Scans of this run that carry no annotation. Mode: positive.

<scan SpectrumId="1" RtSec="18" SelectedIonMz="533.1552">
<productMz>182.033 191.038 200.043 242.053 261.026 263.058 272.064 279.037 281.070 321.048 332.087 344.086 353.091 354.102 362.096 363.099</productMz>
<h>14 40 25 4 8 26 43 8 24 10 5 13 45 8 100 10</h>
</scan>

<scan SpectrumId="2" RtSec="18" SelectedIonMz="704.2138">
<productMz>145.048 163.059 272.064 281.070 325.112 353.091 362.096 363.099 365.105 366.108</productMz>
<h>6 19 7 5 6 16 100 10 100 10</h>
</scan>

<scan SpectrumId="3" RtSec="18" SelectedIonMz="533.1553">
<productMz>182.034 191.038 200.043 242.052 251.059 261.027 263.059 264.075 272.064 273.068 279.036 281.070 295.084 321.049 332.086 344.085 353.091 354.100 362.096 363.060 363.098 381.072</productMz>
<h>18 53 36 5 4 11 39 4 52 4 8 27 5 16 5 12 42 5 100 6 11 4</h>
</scan>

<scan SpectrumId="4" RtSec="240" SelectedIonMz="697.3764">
<productMz>86.097 175.117 198.122 201.122 202.126 226.117 229.116 288.200 311.206 387.270 477.791 478.292 491.787 492.288 500.354 534.331 534.833 539.320 590.875 591.378 628.415 639.875 640.374 648.387 648.889 649.389 649.892 697.376</productMz>
<h>12 18 7 49 6 10 20 6 6 13 15 8 25 11 8 23 13 7 16 7 17 11 7 100 68 26 10 74</h>
</scan>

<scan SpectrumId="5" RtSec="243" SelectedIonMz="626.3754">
<productMz>129.100 540.005 541.008 623.031 624.034</productMz>
<h>4 4 12 100 24</h>
</scan>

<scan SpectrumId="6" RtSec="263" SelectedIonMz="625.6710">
<productMz>393.970 475.992 477.990 540.006 541.010 558.018 622.029 623.032 624.034</productMz>
<h>6 5 8 16 8 5 100 77 12</h>
</scan>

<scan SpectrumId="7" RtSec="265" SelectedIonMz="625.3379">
<productMz>477.990 540.005 558.016 622.029 623.032</productMz>
<h>5 13 5 100 26</h>
</scan>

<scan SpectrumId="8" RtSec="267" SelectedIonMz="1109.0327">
<productMz>126.053 144.065 183.149 186.075 204.087 211.141 212.101 274.090 275.097 292.101 316.148 318.177 413.206 415.233 416.237 422.242 527.243 546.273 737.388 845.410 845.917 846.417 942.454 950.956 951.457 951.958 1006.982 1109.032</productMz>
<h>12 9 10 12 19 18 40 31 9 13 18 9 10 100 29 11 13 12 9 9 12 8 7 32 24 22 7 52</h>
</scan>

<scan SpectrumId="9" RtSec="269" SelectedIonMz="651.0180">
<productMz>70.064 120.079 121.083 129.100 141.102 169.096 186.124 197.131 199.104 216.096 217.131 219.149 220.151 227.102 240.136 245.127 247.143 248.145 317.169 318.179 326.169 357.210 374.167 445.235 544.965 545.295 590.328 629.828</productMz>
<h>5 74 8 7 18 14 5 7 13 6 36 100 9 43 6 16 54 9 6 9 23 5 7 6 8 8 5 5</h>
</scan>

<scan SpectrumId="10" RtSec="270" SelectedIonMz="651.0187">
<productMz>70.066 103.056 120.079 121.085 129.102 141.101 169.097 199.106 217.132 219.147 220.150 227.102 244.090 244.135 245.128 247.143 316.165 326.175 374.168 544.956 545.626</productMz>
<h>11 6 100 6 20 13 19 20 28 80 11 36 8 5 14 40 6 8 9 6 6</h>
</scan>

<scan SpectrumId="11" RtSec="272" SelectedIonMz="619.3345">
<productMz>120.080 169.096 199.105 204.134 217.133 219.148 220.152 227.101 245.127 247.143 289.941 326.169 331.952 351.202 351.960 353.956 393.971 413.976 415.972 455.987 457.982 460.748 475.993 477.988 540.005 541.009 558.016</productMz>
<h>28 6 5 6 14 40 5 17 8 25 7 13 8 8 7 5 20 15 13 19 5 7 25 40 100 10 36</h>
</scan>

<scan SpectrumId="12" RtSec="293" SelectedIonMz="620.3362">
<productMz>289.941 290.927 331.952 351.958 353.958 393.971 413.975 415.971 455.987 457.983 475.992 477.989 478.986 540.006 541.005 558.017</productMz>
<h>6 4 10 7 6 19 14 12 20 6 24 36 6 100 14 34</h>
</scan>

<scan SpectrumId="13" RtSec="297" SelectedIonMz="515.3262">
<productMz>70.066 86.098 110.070 138.067 183.147 200.140 211.144 223.155 245.184 251.148 261.131 279.142 330.156 342.241 347.181 348.163 348.197 365.192 366.194 376.195 392.227 438.271 450.276 461.291 462.259 478.278 479.281 489.285</productMz>
<h>15 12 57 8 37 10 17 17 7 26 7 11 12 9 29 10 6 100 21 7 8 6 9 9 9 42 17 10</h>
</scan>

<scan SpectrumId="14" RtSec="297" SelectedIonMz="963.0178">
<productMz>169.129 197.129 227.103 230.111 288.134 296.195 326.169 342.178 395.263 409.211 426.236 480.281 497.309 507.291 508.273 514.230 525.305 526.304 583.322 584.329 606.360 607.356 613.299 624.373 625.376 718.342 809.416 908.488</productMz>
<h>9 9 19 13 12 27 32 9 28 19 17 8 10 14 17 10 29 11 38 12 31 13 9 100 40 19 9 13</h>
</scan>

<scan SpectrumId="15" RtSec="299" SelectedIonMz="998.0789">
<productMz>101.070 136.075 211.143 230.113 231.169 249.159 258.107 277.154 292.128 310.212 324.226 405.212 406.216 421.172 441.307 506.262 534.255 535.258 730.376 730.952 731.454 843.461 882.498 882.998 883.503 939.043 939.545 998.079</productMz>
<h>21 17 17 12 20 33 47 28 17 11 13 69 18 18 43 15 63 24 14 17 15 22 14 18 10 11 11 100</h>
</scan>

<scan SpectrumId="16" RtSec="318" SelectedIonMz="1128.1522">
<productMz>120.080 136.074 211.145 231.169 233.164 258.106 261.158 262.163 292.127 374.243 375.247 405.214 421.174 441.310 442.308 509.309 537.311 665.364 666.366 681.323 794.411 795.417 1012.579 1013.071 1013.572 1070.112 1094.679 1128.153</productMz>
<h>17 16 16 12 23 15 100 15 22 68 28 24 16 52 19 15 15 19 15 15 62 31 12 18 15 12 14 96</h>
</scan>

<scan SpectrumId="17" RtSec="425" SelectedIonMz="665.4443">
<productMz>622.032 665.444</productMz>
<h>17 100</h>
</scan>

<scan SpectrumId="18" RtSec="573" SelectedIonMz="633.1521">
<productMz>225.063 357.072 633.150</productMz>
<h>4 6 100</h>
</scan>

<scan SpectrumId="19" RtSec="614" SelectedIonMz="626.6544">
<productMz>190.900 456.987 457.992 478.994 541.008 542.007 622.028 623.032 624.034 625.034</productMz>
<h>8 5 4 7 19 4 5 100 66 7</h>
</scan>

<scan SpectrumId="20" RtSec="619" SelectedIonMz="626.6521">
<productMz>190.900 331.961 374.968 476.991 477.993 478.988 541.012 542.017 559.014 560.018 622.032 623.033 624.033 625.041</productMz>
<h>16 5 4 4 5 5 15 4 6 5 7 100 68 7</h>
</scan>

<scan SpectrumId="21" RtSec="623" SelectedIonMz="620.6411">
<productMz>289.943 331.953 351.959 393.968 395.963 413.977 415.971 455.988 475.992 477.989 478.990 540.006 541.007 558.015 559.020</productMz>
<h>6 8 6 15 4 10 13 17 20 35 5 100 11 34 4</h>
</scan>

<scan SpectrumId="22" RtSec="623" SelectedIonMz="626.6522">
<productMz>190.902 394.979 395.972 416.973 476.994 477.989 478.992 540.006 541.004 542.014 559.014 622.032 623.032 624.036 625.029</productMz>
<h>15 5 5 6 6 5 7 9 22 16 11 7 100 85 9</h>
</scan>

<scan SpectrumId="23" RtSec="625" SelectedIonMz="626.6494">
<productMz>190.902 353.950 457.002 460.512 476.991 477.990 478.989 479.983 540.005 541.011 542.016 559.023 622.036 623.032 624.035 625.040</productMz>
<h>10 4 5 4 5 7 8 5 7 16 8 9 4 100 68 6</h>
</scan>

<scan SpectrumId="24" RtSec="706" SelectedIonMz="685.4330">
<productMz>685.434</productMz>
<h>100</h>
</scan>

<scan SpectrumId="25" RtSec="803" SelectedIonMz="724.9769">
<productMz>582.013 602.022 637.947 681.955 683.953 701.961 702.965 703.960 704.966 711.954 713.955 724.975</productMz>
<h>7 8 5 14 7 100 15 49 5 31 19 7</h>
</scan>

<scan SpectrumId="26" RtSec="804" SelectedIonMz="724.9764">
<productMz>582.013 602.023 681.957 683.955 701.962 702.963 703.961 704.965 711.957 713.958 724.975</productMz>
<h>8 6 11 5 100 16 43 6 35 12 6</h>
</scan>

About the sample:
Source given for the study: food metagenome
MS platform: maXis
Study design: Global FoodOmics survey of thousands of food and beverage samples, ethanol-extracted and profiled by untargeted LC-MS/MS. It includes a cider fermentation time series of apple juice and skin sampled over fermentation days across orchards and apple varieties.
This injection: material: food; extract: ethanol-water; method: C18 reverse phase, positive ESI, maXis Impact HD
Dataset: GFOP - Food - Plate1-26;28
Accession: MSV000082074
